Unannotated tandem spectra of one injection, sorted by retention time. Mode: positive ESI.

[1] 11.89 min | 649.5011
649.5049  999,
517.4243  225,
495.4437  220,
647.4858  114,
155.0684  93,
299.2183  87,
421.2887  79,
523.4709  73,
327.2528  72,
496.4445  71,
394.2632  53

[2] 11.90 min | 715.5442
715.5493  999,
649.5021  263,
563.4648  256,
319.2218  147,
650.5035  94,
589.4886  85,
655.4966  74,
713.5420  72,
564.4692  64,
321.2430  59,
627.5050  53

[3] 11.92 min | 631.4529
563.4644  999,
564.4647  370,
629.4759  303,
565.4718  90,
519.4474  43,
541.4153  40,
90.9748  38,
327.2603  36,
349.2460  29

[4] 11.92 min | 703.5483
703.5479  999,
701.5339  619,
564.4708  139,
321.2411  66,
293.2104  65,
411.3468  51,
565.4763  41,
613.4857  34,
417.2550  29,
383.3170  27,
445.2936  27,
563.4672  27,
614.4860  27

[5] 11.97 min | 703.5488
703.5492  999,
701.5338  418,
321.2378  112,
475.3405  67,
293.2095  51,
383.3172  48,
587.4695  42,
588.4704  32,
319.2253  30,
411.3437  27,
322.2452  27,
476.3470  26,
291.1931  23,
559.4341  23

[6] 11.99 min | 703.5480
703.5481  999,
701.5344  229,
321.2386  104,
587.4618  57,
475.3386  51,
293.2071  45,
383.3147  41,
322.2425  36,
588.4694  24,
447.3067  21,
445.2978  20,
476.3415  19,
411.3497  17,
503.3642  17

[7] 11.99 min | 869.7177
869.7202  999,
703.5596  63,
321.2383  60,
319.2156  59,
613.4771  46,
867.6948  37,
615.4980  31

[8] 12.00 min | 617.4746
615.5781  999,
617.4754  770,
615.4998  223,
540.0081  177,
559.5266  116,
558.0142  69,
313.2342  68

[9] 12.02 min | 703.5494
703.5484  999,
321.2397  105,
701.5352  102,
587.4672  71,
293.2102  65,
475.3429  39,
383.3204  29,
411.3453  25,
588.4673  25,
294.2101  23,
322.2421  22,
447.3042  21,
615.4899  18,
323.2550  18

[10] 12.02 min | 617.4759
617.4753  999,
615.5801  941,
615.4949  589,
540.0076  380,
477.9840  147,
558.0084  107,
393.9740  88,
475.9938  79

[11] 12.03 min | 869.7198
869.7224  999,
321.2419  125,
319.2245  77,
587.4579  67,
867.7277  49,
613.4793  46,
641.5131  40,
616.5123  37,
703.5505  37,
707.5181  36,
215.9959  34

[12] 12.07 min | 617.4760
617.4753  999,
615.5811  774,
540.0067  278,
615.4991  254,
507.4494  212,
475.9954  165,
477.9861  140,
529.4199  140,
353.2698  116,
558.0214  87,
508.4446  80,
369.3104  73,
393.9621  71

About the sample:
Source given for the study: food metagenome
MS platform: maXis
Sample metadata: material: cow milk; method: C18 reversed-phase UHPLC, maXis Impact, positive mode; extract: ethanol
Title: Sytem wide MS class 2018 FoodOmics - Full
